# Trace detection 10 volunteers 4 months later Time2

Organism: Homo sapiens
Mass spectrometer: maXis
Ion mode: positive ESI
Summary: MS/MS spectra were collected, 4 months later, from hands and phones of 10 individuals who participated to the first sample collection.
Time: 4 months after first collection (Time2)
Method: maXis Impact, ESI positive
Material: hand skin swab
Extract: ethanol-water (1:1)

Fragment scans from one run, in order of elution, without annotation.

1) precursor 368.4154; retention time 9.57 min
107.961=40.1
129.982=27.3
149.131=53.0
181.153=34.8
184.179=35.6
190.924=41.7
240.231=38.6
260.870=32.6
279.269=40.9
292.088=27.3
301.140=37.9
301.209=39.4
303.157=31.8
329.248=47.7
344.140=36.4
349.342=42.4
366.127=31.1
366.369=100.0

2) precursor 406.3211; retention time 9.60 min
132.983=57.9
200.953=37.5
224.882=51.1
225.892=67.0
242.925=59.1
252.871=46.6
258.273=75.0
268.952=50.0
271.990=50.0
289.146=29.5
319.289=42.0
336.942=35.2
341.248=44.3
360.324=100.0
361.324=40.9
361.730=25.0
377.161=46.6
403.722=29.5

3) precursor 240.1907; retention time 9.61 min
123.112=13.4
125.090=17.4
139.109=8.3
152.103=7.7
181.157=7.2
181.209=11.2
184.128=9.4
198.228=7.2
240.194=100.0

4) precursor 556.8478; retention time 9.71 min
123.101=81.3
129.985=54.9
158.961=100.0
200.063=73.6
218.924=51.7
281.269=56.1
285.285=48.3
290.268=63.7
294.934=70.3
354.899=61.5
362.932=50.5
411.361=51.7
420.795=60.4
444.392=49.4
541.412=58.3
541.903=59.3
554.377=59.3
554.537=54.9

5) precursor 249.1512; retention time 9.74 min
124.041=86.5
150.129=100.0
233.121=83.1

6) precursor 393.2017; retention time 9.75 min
90.976=61.0
129.989=47.1
158.960=61.0
167.035=64.4
190.918=72.4
197.976=51.7
226.949=100.0
265.964=46.0
321.797=57.5
346.299=34.5
353.091=49.4
355.177=41.4
391.282=46.0
391.668=17.2

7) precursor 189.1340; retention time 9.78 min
120.975=28.0
147.928=22.6
149.116=16.5
150.129=22.6
167.939=11.9
172.112=7.3
174.126=18.8
179.898=10.7
189.137=100.0

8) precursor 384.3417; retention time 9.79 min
128.104=17.9
139.109=29.5
153.124=26.3
160.987=25.9
240.268=12.1
247.234=31.7
251.076=20.1
268.261=16.1
303.309=32.2
322.308=26.3
336.328=19.6
338.341=100.0
339.350=63.4
340.336=18.3
382.261=14.3
382.335=13.0
382.374=20.1

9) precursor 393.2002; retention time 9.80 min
129.989=43.9
189.155=94.0
205.185=59.1
226.954=39.4
257.922=45.5
265.965=56.1
304.264=100.0
322.298=69.7
324.316=68.2
351.221=69.7
390.792=60.6
391.207=56.1
391.319=54.5

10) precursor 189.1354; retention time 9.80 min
121.973=12.0
134.094=18.4
149.119=20.2
149.927=17.5
181.791=6.4
189.138=100.0

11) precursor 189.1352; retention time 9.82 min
106.920=51.0
147.960=63.7
148.132=35.3
149.143=100.0
149.954=38.3
165.992=12.7
167.983=68.6
178.953=17.7

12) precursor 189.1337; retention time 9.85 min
107.987=76.8
149.144=100.0
161.163=100.0

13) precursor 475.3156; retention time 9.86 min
90.994=96.5
158.987=91.2
164.947=84.2
226.990=91.2
250.198=89.5
252.919=66.7
269.001=54.4
271.022=40.4
336.980=68.4
356.173=28.1
361.364=72.0
399.248=75.4
404.975=54.4
406.399=84.2
407.405=100.0
457.387=89.5
473.438=66.7
473.516=70.2

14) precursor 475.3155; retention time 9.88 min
132.990=68.3
158.966=92.1
159.974=58.7
206.956=100.0
336.928=82.6
349.176=61.9
360.309=60.3
361.319=76.2
371.406=77.8
404.904=92.1
406.114=65.1
407.334=71.5
434.355=55.6
435.355=74.6
438.771=52.4
451.367=54.0
458.320=68.3
473.321=100.0

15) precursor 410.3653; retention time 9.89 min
90.976=22.2
95.084=23.0
118.989=21.8
139.096=27.0
150.125=21.0
161.127=27.0
226.219=21.4
229.081=22.6
333.322=29.8
338.340=38.9
338.364=21.8
348.326=46.0
350.354=34.5
358.296=25.0
367.368=26.6
376.322=100.0
377.329=33.3
393.353=34.9

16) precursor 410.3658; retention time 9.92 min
95.081=26.2
107.084=27.1
140.114=26.2
150.127=34.8
151.112=31.2
153.126=25.4
162.943=24.6
280.261=25.4
333.312=37.7
338.339=63.1
341.278=41.4
348.327=54.1
350.343=42.2
351.347=25.0
376.323=100.0
377.329=61.5
393.341=36.1
408.443=26.2

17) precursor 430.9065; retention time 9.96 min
90.974=14.0
158.962=32.7
199.935=16.1
226.948=100.0
226.979=28.6
227.953=14.0
253.900=14.6
261.108=16.4
268.796=14.3
292.919=15.2
300.903=19.6
302.139=16.4
335.770=16.1
356.920=13.4
362.927=12.5
377.826=12.8
391.865=15.5
409.851=14.6

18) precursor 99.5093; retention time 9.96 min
78.998=20.0
79.016=74.3
80.939=97.1
82.010=71.4
88.001=100.0
88.020=97.1
88.053=32.9
97.008=70.0
97.030=80.0
98.005=80.0

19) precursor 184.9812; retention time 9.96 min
84.958=52.4
86.121=23.6
99.969=38.9
114.955=22.9
116.973=32.6
117.979=76.0
125.986=69.1
127.973=51.4
134.967=23.3
139.987=21.5
140.991=32.6
143.959=86.5
143.995=78.5
161.969=100.0
162.006=35.1
162.965=21.9
163.963=36.8
179.980=40.6

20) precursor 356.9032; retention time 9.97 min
90.978=9.5
91.978=11.0
214.872=11.2
220.933=10.0
238.952=8.4
242.938=9.5
250.947=7.7
259.057=8.1
286.917=7.4
288.920=100.0
293.893=16.5
317.031=8.4
317.222=7.7
335.883=8.2
352.848=9.3
354.881=8.4
355.279=7.5
355.328=7.9

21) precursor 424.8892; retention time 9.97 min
90.978=24.3
175.036=23.8
190.897=23.8
204.930=23.4
214.919=42.1
220.931=54.9
232.927=43.0
250.944=26.4
274.942=26.8
288.919=100.0
292.006=20.4
304.301=25.5
351.892=25.5
358.716=24.3
362.876=39.2
380.892=34.0
384.166=25.1
422.366=44.7

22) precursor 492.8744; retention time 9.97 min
90.977=30.6
220.935=19.8
226.949=16.8
256.903=26.1
272.919=17.5
288.920=100.0
320.945=20.2
344.908=23.9
350.892=25.4
356.890=17.9
380.329=22.0
408.845=17.5
430.261=20.9
441.798=18.7
450.871=17.5
471.773=26.5
473.318=24.6
475.515=20.9

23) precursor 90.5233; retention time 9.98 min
78.000=3.4
78.883=4.7
79.017=65.8
80.013=9.5
87.960=3.4
88.022=100.0
89.022=4.5

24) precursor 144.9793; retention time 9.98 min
74.939=5.1
84.961=26.0
101.965=6.2
103.955=27.4
104.961=5.1
118.987=6.3
121.966=87.5
122.018=12.7
122.963=6.3
123.966=6.1
125.985=25.7
126.982=5.6
128.016=5.4
131.961=40.8
133.956=5.6
135.009=6.6
140.987=7.4
144.983=100.0

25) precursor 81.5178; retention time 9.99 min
79.016=100.0
79.947=5.8
80.017=11.4

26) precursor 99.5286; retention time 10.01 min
77.996=25.0
79.003=22.2
79.018=100.0
82.997=24.2
85.949=30.6
87.002=52.0
87.015=27.0
88.004=38.9
88.022=23.4
89.004=21.8
90.007=21.4
90.074=5.6
96.022=17.5
97.009=27.0
97.029=56.0
98.006=28.6

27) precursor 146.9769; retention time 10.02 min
96.961=15.0
105.953=17.0
106.002=34.0
106.954=18.0
107.003=15.7
119.976=34.3
123.963=100.0
124.987=19.3
125.985=19.7
128.951=23.0
129.977=20.0
130.006=49.7
133.959=62.6
134.005=19.3
134.943=16.0
135.008=22.7
144.993=16.7
146.980=74.3
